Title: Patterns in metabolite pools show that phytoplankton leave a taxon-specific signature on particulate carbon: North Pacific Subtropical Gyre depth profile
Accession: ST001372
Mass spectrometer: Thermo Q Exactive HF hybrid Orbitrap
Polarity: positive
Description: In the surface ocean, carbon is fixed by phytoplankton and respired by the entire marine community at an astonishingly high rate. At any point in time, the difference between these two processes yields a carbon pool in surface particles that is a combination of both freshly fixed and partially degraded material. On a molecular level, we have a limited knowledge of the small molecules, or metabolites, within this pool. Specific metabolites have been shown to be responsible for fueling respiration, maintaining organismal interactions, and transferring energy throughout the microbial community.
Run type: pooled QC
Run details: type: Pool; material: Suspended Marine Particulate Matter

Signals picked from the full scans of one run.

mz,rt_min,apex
399.309,10.98,9.2e4
422.384,10.98,3.0e4
355.282,10.99,1.2e5
377.327,10.99,8.9e4
339.308,10.99,7.6e4
350.327,10.99,6.8e4
788.538,10.99,4.0e4
111.021,11.00,1.7e5
151.097,11.00,4.3e4
333.300,11.00,2.9e4
91.030,11.01,8.3e4
171.960,11.01,2.4e4
519.220,11.02,6.9e4
554.257,11.03,2.6e4
111.021,11.04,1.8e5
110.519,11.04,4.1e4
131.035,11.04,2.4e4
110.521,11.07,6.4e4
91.030,11.08,8.0e4
164.067,11.12,2.2e5
111.021,11.12,1.8e5
688.625,11.14,3.5e4
216.096,11.14,2.9e4
157.105,11.15,3.2e4
91.030,11.16,8.0e4
111.021,11.16,1.6e5
111.021,11.18,1.7e5
349.274,11.19,3.2e4
312.677,11.21,3.1e4
111.021,11.24,1.9e5
91.030,11.24,8.3e4
299.258,11.24,6.1e4
340.285,11.24,2.3e4
216.095,11.24,3.5e4
141.984,11.24,2.5e4
846.580,11.25,3.6e4
169.141,11.26,1.0e5
540.448,11.26,2.6e4
223.989,11.26,1.4e5
216.096,11.26,4.7e4
262.050,11.26,2.3e4
301.216,11.27,2.6e4
496.421,11.29,7.4e4
138.996,11.29,4.7e4
141.984,11.30,2.5e4
306.291,11.31,2.4e4
452.395,11.31,1.6e5
457.350,11.31,1.1e5
435.369,11.31,4.7e4
111.021,11.35,1.7e5
408.369,11.35,1.7e5
413.324,11.35,9.8e4
391.342,11.35,8.2e4
436.400,11.35,2.9e4
369.298,11.37,6.7e4
353.324,11.37,4.5e4
364.342,11.37,4.1e4
91.030,11.38,8.8e4
270.316,11.39,2.2e4
100.113,11.41,1.4e5
403.233,11.41,3.9e4
216.096,11.41,3.9e4
402.358,11.41,2.8e4
172.957,11.42,2.6e5
166.065,11.42,3.5e4
642.479,11.42,2.6e4
598.453,11.46,2.7e4
141.984,11.49,2.4e4
554.427,11.50,3.5e4
282.279,11.50,2.7e4
111.021,11.51,1.6e5
216.096,11.51,3.6e4
510.401,11.54,4.0e4
111.021,11.55,1.6e5
212.986,11.57,3.3e4
141.984,11.59,2.6e4
466.375,11.60,3.9e4
336.326,11.61,3.2e4
216.096,11.62,3.1e4
422.348,11.67,2.9e4
427.304,11.67,2.7e4
215.980,11.69,8.7e4
216.096,11.69,2.9e4
256.264,11.69,2.0e5
111.021,11.69,1.7e5
317.314,11.69,3.2e4
284.295,11.71,4.7e4
216.095,11.73,3.5e4
383.277,11.75,2.8e4
378.322,11.75,2.2e4
216.096,11.76,3.5e4
251.047,11.76,2.3e4
284.331,11.78,5.5e4
143.061,11.78,3.0e4
476.280,11.80,2.1e5
481.235,11.80,5.8e4
165.068,11.80,3.0e4
441.243,11.80,1.7e5
504.311,11.80,8.5e4
459.253,11.80,3.7e4
111.021,11.83,1.7e5
140.011,11.86,2.9e4
216.096,11.87,3.7e4
111.021,11.88,1.6e5
216.096,11.89,2.9e4
425.288,11.90,2.6e5
171.138,11.90,1.2e5
420.332,11.90,1.1e5
403.306,11.90,5.7e4
408.313,11.90,4.2e4
519.370,11.90,3.6e4
340.321,11.91,2.3e4
127.039,11.92,5.0e4
141.047,11.92,4.4e4
127.051,11.92,3.3e4
282.279,11.92,2.3e4
111.021,11.95,1.7e5
270.316,11.96,5.1e4
111.021,11.99,1.5e5
111.021,12.02,1.6e5
91.030,12.03,9.2e4
141.984,12.05,2.6e4
548.391,12.07,4.8e4
539.878,12.07,2.5e4
130.035,12.07,2.3e4
111.021,12.10,1.6e5
131.035,12.10,2.2e4
593.367,12.12,3.6e4
131.534,12.12,9.3e4
132.531,12.12,3.8e4
310.311,12.15,3.7e4
356.316,12.15,2.4e4
430.390,12.18,4.9e4
216.096,12.19,3.4e4
213.983,12.21,2.8e5
111.021,12.22,1.6e5
577.412,12.24,6.1e4
568.898,12.24,2.9e4
271.275,12.28,3.3e5
216.095,12.28,3.7e4
111.021,12.33,1.7e5
216.096,12.35,3.2e4
284.295,12.38,1.2e5
131.035,12.38,2.3e4
94.046,12.39,1.1e5
606.433,12.40,5.9e4
597.919,12.40,3.0e4
608.910,12.40,2.6e4
130.534,12.41,2.0e5
111.021,12.41,1.5e5
91.030,12.47,9.7e4
111.021,12.48,1.5e5
216.096,12.48,2.9e4
626.940,12.54,3.3e4
554.177,12.54,3.9e4
371.102,12.54,2.6e4
635.454,12.55,6.6e4
216.096,12.58,2.6e4
156.991,12.59,5.1e4
216.096,12.64,3.2e4
156.991,12.69,4.9e4
111.021,12.69,1.4e5
664.475,12.69,5.1e4
655.961,12.69,3.4e4
216.095,12.70,2.9e4
338.342,12.73,2.1e5
384.348,12.73,1.7e5
228.196,12.73,2.8e4
429.406,12.73,2.2e4
693.496,12.81,5.7e4
156.991,12.81,4.7e4
684.982,12.81,3.4e4
676.469,12.81,2.7e4
695.973,12.82,2.3e4
216.095,12.83,3.0e4
111.021,12.86,1.3e5
124.041,12.86,3.3e4
216.096,12.87,3.0e4
156.991,12.89,4.4e4
156.991,12.93,4.5e4
111.021,12.93,1.3e5
722.517,12.94,5.2e4
714.003,12.94,3.5e4
371.316,12.95,7.7e4
156.991,12.98,4.1e4
751.537,13.06,5.0e4
743.024,13.06,3.1e4
734.511,13.06,2.5e4
156.991,13.07,4.3e4
111.021,13.10,1.3e5
413.267,13.12,2.6e4
436.343,13.13,2.8e4
156.991,13.14,4.1e4
780.558,13.17,4.4e4
628.196,13.17,3.7e4
124.041,13.17,2.9e4
111.021,13.18,1.4e5
772.045,13.18,2.9e4
111.021,13.27,1.2e5
809.580,13.27,3.9e4
216.096,13.27,3.0e4
801.066,13.28,2.7e4
156.991,13.30,3.8e4
216.096,13.31,2.9e4
111.021,13.33,1.3e5
156.991,13.38,3.9e4
838.600,13.38,3.3e4
124.041,13.39,2.8e4
156.991,13.43,3.6e4
867.622,13.48,2.3e4
419.316,13.51,4.3e4
340.358,13.51,2.7e4
111.021,13.52,1.2e5
111.021,13.56,1.2e5
216.095,13.57,3.6e4
124.041,13.58,2.6e4
156.991,13.59,3.8e4
435.411,13.60,2.0e5
111.021,13.60,1.3e5
453.422,13.60,2.6e4
156.991,13.64,3.6e4
388.358,13.65,2.3e4
111.021,13.66,1.2e5
205.017,13.67,5.7e4
702.215,13.71,3.6e4
124.041,13.71,2.6e4
111.021,13.72,1.2e5
111.021,13.76,1.2e5
216.096,13.76,3.3e4
477.294,13.81,6.1e4
494.320,13.81,2.5e4
124.041,13.82,2.3e4
111.021,13.84,1.0e5
447.348,13.89,1.5e5
531.409,13.90,1.1e5
111.021,13.94,1.2e5
156.991,13.94,3.0e4
216.096,13.97,2.5e4
111.021,13.99,1.1e5
156.991,14.01,3.2e4
216.095,14.02,2.8e4
394.405,14.05,3.9e4
509.505,14.06,4.4e4
124.041,14.06,2.4e4
216.096,14.09,2.8e4
368.426,14.11,1.2e5
156.991,14.12,3.1e4
111.021,14.13,9.5e4
537.536,14.15,3.1e4
776.233,14.17,3.1e4
453.421,14.18,1.3e5
434.405,14.19,7.6e4
432.392,14.19,3.1e4
216.095,14.21,2.6e4
111.021,14.23,8.9e4
216.096,14.25,2.6e4
195.121,14.26,3.8e4
536.166,14.30,6.4e4
111.021,14.32,9.0e4
216.095,14.37,2.5e4
111.021,14.41,9.0e4
216.096,14.43,2.8e4
543.544,14.44,1.1e5
559.518,14.44,9.4e4
582.594,14.44,7.5e4
216.096,14.50,2.6e4
216.096,14.53,2.6e4
850.253,14.56,2.4e4
111.021,14.58,9.4e4
91.030,14.62,1.1e5
216.096,14.62,3.1e4
520.437,14.65,3.7e4
515.414,14.66,5.1e4
532.440,14.66,3.5e4
537.396,14.66,2.2e4
111.021,14.67,8.4e4
216.096,14.72,3.0e4
111.021,14.73,8.3e4
610.185,14.78,3.5e4
610.625,14.79,7.3e4
216.095,14.79,2.6e4
571.576,14.81,9.4e4
587.549,14.81,8.2e4
708.512,14.92,1.7e5
680.481,14.92,6.5e4
685.436,14.92,3.0e4
216.096,14.93,3.6e4
763.518,14.93,2.6e4
111.021,14.94,7.8e4
104.037,14.94,5.0e4
111.021,14.99,7.6e4
216.096,15.05,3.4e4
593.599,15.14,1.8e5
599.607,15.14,2.4e4
615.581,15.15,2.3e4
684.204,15.17,2.2e4
178.123,15.21,2.6e4
216.095,15.25,2.9e4
119.069,15.51,2.8e5
216.096,15.51,4.4e4
199.054,15.51,2.3e4
187.127,15.52,8.9e4
182.027,15.52,2.9e4
209.202,15.54,2.6e4
92.038,15.55,1.5e5
105.045,15.57,8.6e4
216.096,15.63,3.3e4
216.096,15.74,2.9e4
216.096,15.80,2.8e4
216.095,15.91,2.7e4
216.096,16.15,2.6e4
216.096,16.34,2.3e4
216.096,16.37,2.7e4
110.522,16.38,2.4e4
216.096,16.40,2.7e4
102.128,16.43,2.6e4
216.096,16.49,2.4e4
182.033,16.58,6.7e4
192.062,16.58,3.6e4
123.092,16.93,4.3e4
247.167,17.05,4.2e4
118.123,17.25,3.5e4
110.522,17.43,2.4e4
225.196,17.44,7.0e4
104.108,17.46,7.2e4
169.978,17.69,2.6e4
130.534,17.70,1.2e5
94.066,17.70,2.0e5
205.017,17.71,1.0e5
109.023,17.71,3.5e4
111.021,17.73,1.0e5
110.522,17.73,4.7e4
144.102,17.75,3.9e4
112.018,17.75,4.0e4
387.199,17.76,5.0e4
471.330,17.76,2.9e4
141.984,17.78,2.3e4
150.128,17.78,2.2e4
249.111,17.79,4.8e4
132.531,17.79,4.5e4
204.054,17.79,2.3e4
98.513,17.80,2.7e4
131.534,17.81,1.0e5
329.157,17.81,3.3e4
207.018,17.81,2.4e4
515.356,17.86,2.7e4
610.625,17.87,2.9e4
550.629,17.88,2.5e4
399.309,17.88,2.3e4
114.559,17.89,2.9e4
139.988,17.95,6.2e4
226.035,17.95,4.2e4
445.241,17.95,4.1e4
182.985,17.95,3.9e4
425.288,17.95,3.7e4
181.015,17.95,3.6e4
708.513,17.95,3.0e4
561.325,17.95,3.0e4
427.304,17.95,2.9e4
619.367,17.95,2.7e4
144.982,17.96,2.3e5
200.147,17.96,2.0e5
582.594,17.96,2.8e4
309.131,17.96,2.5e4
126.103,17.98,1.5e5
112.087,17.98,1.5e5
165.114,17.98,5.1e4
113.060,17.99,3.0e4
